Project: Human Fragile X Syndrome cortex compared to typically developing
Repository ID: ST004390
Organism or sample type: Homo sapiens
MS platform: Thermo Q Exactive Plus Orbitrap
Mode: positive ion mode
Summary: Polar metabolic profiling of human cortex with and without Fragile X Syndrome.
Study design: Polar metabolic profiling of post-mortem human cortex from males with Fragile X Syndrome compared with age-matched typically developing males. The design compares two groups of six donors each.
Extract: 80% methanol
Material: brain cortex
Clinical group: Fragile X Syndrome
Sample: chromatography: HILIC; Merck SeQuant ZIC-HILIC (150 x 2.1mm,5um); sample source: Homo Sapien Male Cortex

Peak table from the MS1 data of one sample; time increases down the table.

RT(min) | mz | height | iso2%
4.33 | 272.185 | 4.6e4 | -
4.33 | 166.123 | 4.3e4 | -
4.36 | 74.061 | 2.3e5 | -
4.36 | 137.107 | 1.7e5 | -
4.36 | 183.186 | 1.6e5 | -
4.36 | 282.142 | 1.3e5 | -
4.36 | 86.006 | 1.0e5 | -
4.36 | 99.092 | 9.8e4 | -
4.36 | 172.097 | 7.6e4 | -
4.36 | 174.022 | 7.4e4 | -
4.36 | 136.031 | 6.5e4 | -
4.36 | 198.128 | 6.4e4 | -
4.36 | 217.118 | 6.1e4 | -
4.36 | 243.134 | 6.0e4 | -
4.36 | 97.065 | 3.8e4 | -
4.38 | 279.094 | 6.2e5 | -
4.38 | 103.956 | 4.5e5 | -
4.38 | 168.069 | 2.3e5 | -
4.38 | 203.111 | 1.7e5 | -
4.38 | 301.139 | 1.1e5 | -
4.38 | 201.123 | 9.0e4 | -
4.38 | 371.166 | 7.9e4 | -
4.38 | 264.081 | 7.0e4 | -
4.38 | 151.087 | 5.3e4 | -
4.38 | 123.081 | 4.8e4 | -
4.38 | 126.066 | 4.7e4 | -
4.41 | 119.086 | 4.6e5 | -
4.41 | 364.136 | 3.5e5 | -
4.41 | 305.124 | 1.4e5 | -
4.41 | 221.116 | 9.8e4 | -
4.41 | 116.034 | 7.0e4 | -
4.41 | 179.120 | 4.8e4 | -
4.41 | 220.097 | 4.1e4 | -
4.43 | 370.172 | 3.1e5 | -
4.43 | 460.238 | 1.9e5 | -
4.43 | 128.071 | 1.9e5 | -
4.43 | 220.107 | 1.8e5 | -
4.43 | 223.107 | 1.5e5 | -
4.43 | 287.117 | 1.5e5 | -
4.43 | 220.127 | 1.3e5 | -
4.43 | 119.035 | 1.3e5 | -
4.43 | 193.044 | 1.0e5 | -
4.43 | 193.095 | 9.1e4 | -
4.43 | 289.187 | 8.5e4 | -
4.43 | 122.024 | 6.9e4 | -
4.43 | 176.128 | 6.1e4 | -
4.43 | 420.331 | 5.3e4 | -
4.43 | 373.189 | 4.6e4 | -
4.45 | 215.139 | 4.5e5 | -
4.45 | 246.114 | 2.3e5 | -
4.45 | 258.074 | 1.8e5 | -
4.45 | 218.059 | 1.4e5 | -
4.45 | 135.026 | 1.3e5 | -
4.45 | 192.052 | 1.1e5 | -
4.45 | 238.107 | 8.5e4 | -
4.45 | 142.061 | 8.0e4 | -
4.45 | 200.049 | 7.4e4 | -
4.45 | 272.160 | 6.8e4 | -
4.45 | 193.122 | 6.3e4 | -
4.45 | 178.132 | 5.0e4 | -
4.45 | 144.102 | 4.9e4 | -
4.48 | 114.053 | 4.1e5 | -
4.48 | 137.059 | 3.5e5 | -
4.48 | 272.058 | 1.6e5 | -
4.48 | 191.044 | 4.5e4 | -
4.50 | 72.081 | 5.3e5 | -
4.50 | 114.044 | 9.6e4 | -
4.50 | 293.074 | 8.6e4 | -
4.50 | 311.179 | 8.0e4 | -
4.50 | 286.237 | 6.7e4 | -
4.50 | 461.242 | 4.5e4 | -
4.53 | 289.046 | 5.8e5 | -
4.53 | 90.055 | 4.7e5 | -
4.53 | 291.045 | 2.7e5 | -
4.53 | 157.170 | 2.1e5 | -
4.55 | 300.277 | 9.4e4 | -
4.55 | 112.062 | 9.3e4 | -
4.57 | 72.081 | 5.8e5 | -
4.57 | 172.060 | 8.9e4 | -
4.57 | 200.092 | 6.8e4 | -
4.57 | 217.118 | 5.2e4 | -
4.57 | 170.117 | 4.0e4 | -
4.60 | 104.107 | 4.9e5 | -
4.60 | 210.133 | 4.8e5 | -
4.60 | 219.142 | 1.6e5 | -
4.60 | 159.076 | 1.1e5 | -
4.60 | 232.169 | 8.4e4 | -
4.60 | 206.067 | 5.4e4 | -
4.62 | 114.078 | 6.1e5 | -
4.62 | 114.059 | 4.6e5 | -
4.62 | 333.176 | 2.6e5 | -
4.62 | 161.096 | 8.7e4 | -
4.62 | 178.035 | 5.9e4 | -
4.65 | 74.072 | 1.6e5 | -
4.65 | 237.163 | 1.6e5 | -
4.67 | 249.107 | 1.8e5 | -
4.67 | 167.093 | 8.9e4 | -
4.67 | 74.098 | 7.6e4 | -
4.69 | 213.123 | 7.4e4 | -
4.72 | 171.076 | 4.6e5 | -
